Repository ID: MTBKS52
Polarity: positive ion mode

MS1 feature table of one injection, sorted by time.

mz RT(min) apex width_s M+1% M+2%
472.476 16.62 1.8e1 4 - -
638.633 16.62 9.0e1 4 - -
716.689 16.62 5.9e1 4 - -
634.867 16.62 5.2e1 8 - -
146.981 16.62 4.6e1 9 - -
746.713 16.62 3.0e1 8 - -
629.594 16.63 5.6e1 2 - -
714.661 16.63 4.3e1 3 - -
603.556 16.64 8.4e1 5 - -
674.637 16.64 8.0e1 6 - -
690.677 16.65 8.3e1 6 - -
547.482 16.65 4.7e1 4 - -
715.661 16.65 3.3e1 4 - -
705.766 16.65 2.7e1 4 - -
704.684 16.67 6.4e1 7 - -
642.596 16.67 6.2e1 6 - -
643.572 16.67 5.9e1 12 - -
507.454 16.67 4.1e1 4 - -
766.739 16.67 1.9e1 5 - -
680.657 16.67 7.8e1 5 - -
525.508 16.68 4.8e1 3 - -
470.456 16.68 3.1e1 6 - -
615.549 16.69 5.8e1 6 - -
579.574 16.70 7.9e1 6 - -
569.565 16.70 6.6e1 4 - -
721.556 16.70 3.9e1 4 - -
688.662 16.71 7.5e1 6 - -
611.611 16.71 5.6e1 7 - -
469.928 16.73 5.2e1 8 - -
691.685 16.73 4.5e1 6 - -
698.619 16.73 3.2e1 4 - -
645.617 16.74 5.1e1 4 - -
487.375 16.74 4.7e1 4 - -
640.554 16.74 4.6e1 5 - -
677.738 16.74 2.5e1 5 - -
534.499 16.75 8.3e1 6 - -
355.278 16.75 2.9e1 3 - -
598.845 16.75 2.4e1 4 - -
486.514 16.75 2.1e1 6 - -
656.601 16.77 6.3e1 5 - -
631.571 16.77 6.2e1 5 - -
506.443 16.77 5.1e1 4 - -
730.701 16.77 4.6e1 4 - -
520.473 16.78 6.0e1 5 - -
615.524 16.78 4.8e1 6 - -
146.985 16.78 4.1e1 9 - -
546.490 16.78 8.0e1 9 - -
466.416 16.78 2.8e1 5 - -
543.536 16.78 2.7e1 6 - -
384.336 16.78 2.1e1 4 - -
483.477 16.80 1.7e1 6 - -
550.186 16.81 8.2e1 6 - -
600.541 16.81 8.2e1 5 - -
736.731 16.81 2.0e1 3 - -
682.617 16.82 3.9e1 6 - -
649.613 16.83 8.7e1 4 - -
520.483 16.83 7.6e1 6 - -
504.455 16.83 3.7e1 4 - -
763.515 16.83 2.3e1 3 - -
678.680 16.84 8.6e1 9 - -
484.483 16.84 5.9e1 6 - -
529.392 16.84 2.3e1 4 - -
522.497 16.85 8.9e1 4 - -
619.420 16.85 2.1e1 3 - -
508.483 16.86 7.8e1 6 - -
721.603 16.86 5.1e1 4 - -
406.333 16.87 6.2e1 5 - -
541.422 16.87 2.4e1 4 - -
647.605 16.88 7.6e1 4 - -
688.661 16.88 7.5e1 4 - -
665.655 16.88 6.0e1 7 - -
710.657 16.88 4.3e1 7 - -
690.683 16.89 9.0e1 5 - -
560.525 16.89 8.2e1 3 - -
654.623 16.89 5.6e1 4 - -
527.524 16.89 5.3e1 4 - -
601.516 16.89 6.4e1 4 - -
523.496 16.89 5.3e1 3 - -
146.981 16.90 3.4e1 5 - -
666.656 16.91 8.0e1 2 - -
525.504 16.91 6.4e1 5 - -
631.591 16.93 7.6e1 4 - -
656.614 16.93 6.2e1 4 - -
492.453 16.93 4.1e1 3 - -
587.523 16.94 6.3e1 3 - -
494.469 16.94 5.6e1 4 - -
585.465 16.94 3.5e1 5 - -
724.649 16.94 3.4e1 5 - -
727.686 16.94 2.8e1 4 - -
686.635 16.95 6.5e1 5 - -
597.568 16.95 4.9e1 5 - -
906.813 16.95 2.9e1 4 - -
672.641 16.95 8.6e1 6 - -
698.643 16.95 5.7e1 6 - -
657.613 16.95 5.1e1 5 - -
529.414 16.95 3.1e1 3 - -
566.887 16.96 7.5e1 7 - -
549.508 16.96 6.7e1 5 - -
702.838 16.96 5.8e1 4 - -
699.629 16.96 3.8e1 7 - -
519.458 16.97 4.2e1 4 - -
321.311 16.99 8.1e1 3 - -
677.648 16.99 7.5e1 8 - -
585.481 16.99 3.5e1 5 - -
516.454 16.99 3.2e1 4 - -
663.474 16.99 3.2e1 2 - -
443.334 17.00 5.0e1 3 - -
560.516 17.01 8.6e1 4 - -
600.545 17.01 7.5e1 4 - -
544.460 17.01 4.4e1 4 - -
492.439 17.02 4.1e1 3 - -
520.482 17.04 7.9e1 4 - -
666.840 17.04 2.9e1 3 - -
838.821 17.05 5.4e1 5 - -
1051.806 17.05 2.1e1 3 - -
572.507 17.06 8.4e1 4 - -
643.571 17.06 6.3e1 5 - -
484.482 17.06 4.8e1 3 - -
519.450 17.06 3.7e1 4 - -
627.577 17.07 7.3e1 5 - -
571.473 17.07 4.8e1 4 - -
756.711 17.07 4.5e1 6 - -
129.992 17.07 4.4e1 4 - -
714.679 17.08 5.8e1 8 - -
146.982 17.08 4.8e1 6 - -
542.543 17.09 7.2e1 4 - -
705.797 17.10 3.4e1 5 - -
508.483 17.11 8.9e1 10 - -
494.453 17.11 6.1e1 3 - -
691.672 17.11 5.5e1 6 - -
482.456 17.11 4.7e1 3 - -
146.984 17.12 5.2e1 11 - -
102.085 17.12 3.1e1 12 - -
575.386 17.12 2.8e1 3 - -
739.652 17.12 2.4e1 6 - -
520.471 17.13 8.5e1 4 - -
710.644 17.13 7.8e1 4 - -
668.617 17.13 7.8e1 4 - -
680.455 17.14 6.9e1 4 - -
482.467 17.14 5.4e1 3 - -
1349.803 17.14 5.0e1 3 - -
665.624 17.15 8.3e1 6 - -
701.378 17.15 6.6e1 4 - -
521.483 17.16 6.1e1 7 - -
544.479 17.17 6.0e1 6 - -
517.424 17.17 4.3e1 8 - -
462.845 17.18 3.3e1 5 - -
702.670 17.19 9.0e1 5 - -
639.614 17.19 8.2e1 3 - -
703.665 17.19 4.8e1 4 - -
717.667 17.19 4.4e1 6 - -
547.488 17.21 8.6e1 4 - -
587.512 17.21 6.7e1 6 - -
355.283 17.21 6.1e1 3 - -
478.425 17.21 4.5e1 10 - -
740.731 17.21 4.3e1 4 - -
575.549 17.22 8.3e1 5 - -
504.441 17.22 5.2e1 3 - -
612.500 17.22 4.2e1 4 - -
469.925 17.22 7.4e1 12 - -
406.312 17.22 4.6e1 5 - -
393.300 17.22 3.2e1 5 - -
716.692 17.23 8.0e1 5 - -
603.528 17.23 7.6e1 5 - -
667.644 17.25 5.8e1 4 - -
877.844 17.26 3.9e1 8 - -
525.504 17.28 7.4e1 11 - -
129.987 17.28 5.0e1 11 - -
532.459 17.28 8.5e1 4 - -
600.522 17.29 7.7e1 5 - -
741.661 17.29 4.1e1 5 - -
736.720 17.29 3.6e1 4 - -
541.431 17.29 2.0e1 6 - -
401.921 17.30 4.3e1 5 - -
537.504 17.31 8.6e1 4 - -
490.416 17.32 3.4e1 4 - -
539.523 17.33 9.0e1 12 - -
561.507 17.33 9.0e1 6 - -
684.633 17.33 8.9e1 5 - -
558.492 17.33 7.4e1 4 - -
615.546 17.33 8.5e1 3 - -
1110.783 17.33 4.3e1 6 - -
530.842 17.33 3.6e1 3 - -
877.849 17.34 4.8e1 3 - -
468.451 17.34 4.6e1 9 - -
444.326 17.34 3.1e1 6 - -
521.480 17.35 6.2e1 7 - -
480.448 17.35 6.1e1 4 - -
523.508 17.35 4.7e1 3 - -
496.479 17.36 8.4e1 2 - -
544.479 17.36 6.1e1 4 - -
717.704 17.37 4.5e1 5 - -
511.489 17.38 6.5e1 6 - -
681.689 17.38 4.9e1 3 - -
742.672 17.39 4.2e1 3 - -
626.630 17.39 7.9e1 5 - -
561.503 17.39 7.3e1 3 - -
129.992 17.39 4.9e1 7 - -
338.339 17.39 4.3e1 3 - -
508.479 17.40 8.9e1 3 - -
